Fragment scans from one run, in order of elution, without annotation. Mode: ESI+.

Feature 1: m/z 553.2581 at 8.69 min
550.6298[1.00]
553.2557[0.64]
551.6340[0.48]
419.1856[0.08]

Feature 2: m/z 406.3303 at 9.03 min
184.0734[1.00]
264.2694[0.35]
262.2546[0.28]
124.9999[0.12]
360.3252[0.09]
185.0784[0.08]
86.0962[0.07]
263.2553[0.05]
406.3307[0.05]

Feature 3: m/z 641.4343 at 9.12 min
641.4352[1.00]
283.2643[0.12]
123.0405[0.06]
311.2949[0.06]
638.6048[0.06]
281.1364[0.05]
284.2625[0.04]
242.8468[0.04]

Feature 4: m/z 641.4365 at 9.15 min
641.4360[1.00]
311.2928[0.15]
283.2625[0.13]
638.6115[0.07]
639.6106[0.06]
209.0800[0.05]
343.1790[0.05]
123.0412[0.04]
179.0682[0.04]
639.4095[0.04]
639.3477[0.04]

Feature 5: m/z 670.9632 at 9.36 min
670.9618[1.00]
311.2980[0.08]
369.2059[0.06]

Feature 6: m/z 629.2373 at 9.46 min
331.1050[1.00]
343.1044[0.25]
332.1064[0.19]
344.1082[0.05]

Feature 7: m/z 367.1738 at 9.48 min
209.0756[1.00]
367.1695[0.66]
223.0965[0.54]
264.9866[0.53]
193.0837[0.52]
251.1259[0.50]
309.1657[0.50]

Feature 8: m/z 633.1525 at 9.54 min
633.1503[1.00]
357.0699[0.09]
356.0699[0.07]
355.0693[0.07]
223.0653[0.06]
266.9978[0.04]
225.0676[0.04]
287.0067[0.03]
373.0993[0.03]
301.0555[0.03]
286.0086[0.03]
224.0677[0.03]
285.0125[0.03]
631.4709[0.03]

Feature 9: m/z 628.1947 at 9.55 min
355.0710[1.00]
223.0642[0.46]
356.0727[0.29]
299.0636[0.29]
285.0114[0.26]
225.0435[0.19]
357.0688[0.19]
371.1030[0.18]
359.0309[0.16]
281.0513[0.13]
267.0013[0.09]
300.0636[0.09]
224.0657[0.09]
341.0208[0.08]

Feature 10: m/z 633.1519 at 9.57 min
633.1517[1.00]
357.0697[0.20]
225.0422[0.14]
223.0642[0.13]
287.0097[0.12]
301.0604[0.12]
299.0618[0.10]
355.0732[0.10]
184.0740[0.10]
356.0712[0.10]
285.0139[0.09]
73.0462[0.08]
300.0612[0.07]
358.0740[0.07]

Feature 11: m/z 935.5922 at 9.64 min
305.9827[1.00]
935.6001[0.33]
206.0553[0.12]
303.9881[0.12]
306.9814[0.11]

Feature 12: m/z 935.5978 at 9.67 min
305.9825[1.00]
935.5918[0.36]
306.9820[0.15]
303.9886[0.06]
197.0793[0.05]
307.9849[0.05]

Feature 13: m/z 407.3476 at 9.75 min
184.0742[1.00]
264.2681[0.38]
262.2531[0.23]
185.0765[0.07]
265.2725[0.06]
125.0003[0.06]
263.2584[0.04]
166.0634[0.04]
86.0988[0.04]

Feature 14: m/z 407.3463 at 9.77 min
184.0739[1.00]
264.2696[0.50]
262.2529[0.23]
263.2536[0.11]
86.0965[0.11]
265.2715[0.11]
125.0006[0.08]
405.1802[0.06]
185.0837[0.04]
95.0875[0.04]

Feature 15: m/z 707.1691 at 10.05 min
707.1695[1.00]
357.0689[0.12]
223.0639[0.07]
356.0706[0.06]
355.0718[0.06]
184.0733[0.06]
358.0656[0.04]
299.0643[0.03]
225.0616[0.03]
431.0907[0.03]
373.1017[0.03]
224.0648[0.03]
285.0109[0.02]
301.0637[0.02]

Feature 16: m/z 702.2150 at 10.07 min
355.0706[1.00]
223.0639[0.44]
359.0279[0.35]
356.0714[0.34]
299.0628[0.34]
184.0739[0.25]
285.0115[0.24]
429.0904[0.19]
371.1004[0.18]
281.0518[0.15]
341.0165[0.14]
225.0436[0.13]
357.0689[0.13]
149.0451[0.13]

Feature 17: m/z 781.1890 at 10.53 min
781.1882[1.00]
184.0737[0.15]
355.0717[0.11]
357.0676[0.11]
356.0725[0.09]
223.0647[0.07]
358.0667[0.07]
285.0125[0.07]
299.0634[0.06]
361.0303[0.06]
281.0530[0.05]
373.0976[0.05]
371.1046[0.04]
300.0667[0.04]

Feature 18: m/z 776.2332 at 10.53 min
355.0709[1.00]
184.0735[0.52]
299.0620[0.45]
371.1023[0.41]
356.0714[0.37]
359.0326[0.30]
223.0642[0.28]
357.0694[0.26]
429.0897[0.23]
281.0534[0.22]
285.0104[0.21]
341.0171[0.18]
445.1209[0.15]
300.0618[0.15]

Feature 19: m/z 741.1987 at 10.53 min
299.0626[1.00]
281.0528[0.52]
359.0305[0.43]
149.0449[0.34]
239.0932[0.31]
341.0190[0.28]
415.0359[0.23]
300.0609[0.22]
167.0557[0.21]
225.0434[0.21]
355.0706[0.20]
147.0648[0.18]
360.0305[0.16]
282.0483[0.14]

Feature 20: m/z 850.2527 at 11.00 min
355.0701[1.00]
356.0711[0.32]
371.1006[0.30]
359.0277[0.29]
299.0620[0.28]
429.0908[0.27]
223.0662[0.22]
445.1208[0.17]
341.0178[0.16]
357.0668[0.14]
430.0906[0.12]
372.1039[0.11]
281.0513[0.10]
300.0599[0.10]

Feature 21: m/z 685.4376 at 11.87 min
685.4371[1.00]

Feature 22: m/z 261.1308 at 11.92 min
261.1312[1.00]
189.0899[0.07]
147.0825[0.05]

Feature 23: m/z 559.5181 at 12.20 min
559.5172[1.00]
123.0420[0.07]
181.0834[0.06]
239.0932[0.05]
197.0774[0.05]
137.0585[0.05]
255.1197[0.04]
311.1472[0.04]
557.3455[0.04]
283.1125[0.04]
281.1355[0.03]
211.0945[0.03]
193.0842[0.03]
183.0655[0.03]

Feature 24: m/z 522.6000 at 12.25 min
522.5978[1.00]
123.0415[0.10]
223.0956[0.07]
181.0841[0.05]
221.1157[0.04]
179.0676[0.03]
237.1130[0.03]
298.3460[0.03]
211.0948[0.03]
251.1258[0.03]
295.1150[0.03]
137.0606[0.03]
353.1569[0.02]
193.0865[0.02]

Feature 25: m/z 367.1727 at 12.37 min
123.0413[1.00]
179.0675[0.64]
209.0796[0.63]
367.1699[0.54]
183.0639[0.50]
237.1082[0.44]
311.1399[0.33]
197.0766[0.32]
137.0602[0.29]
177.0890[0.25]
125.0208[0.24]
124.0458[0.24]
291.1167[0.24]
365.2050[0.23]

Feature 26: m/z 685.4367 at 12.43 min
685.4364[1.00]
123.0402[0.16]
209.0785[0.14]
329.1573[0.11]
683.4293[0.09]
181.0852[0.09]
325.1585[0.08]
265.1071[0.07]
279.1222[0.07]
309.1295[0.07]
177.0875[0.07]
385.1848[0.07]
253.1405[0.06]
683.6244[0.06]

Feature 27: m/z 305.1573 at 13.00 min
305.1575[1.00]
303.1422[0.11]
167.9948[0.03]

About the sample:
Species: Homo sapiens
Instrument: maXis
Preparation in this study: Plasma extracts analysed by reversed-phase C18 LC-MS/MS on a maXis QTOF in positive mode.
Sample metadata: material: blood plasma; method: C18 reversed phase, positive mode, maXis QTOF
Data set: ONR - Human-Plasma - QTOF
Keywords: human, plasma
Repository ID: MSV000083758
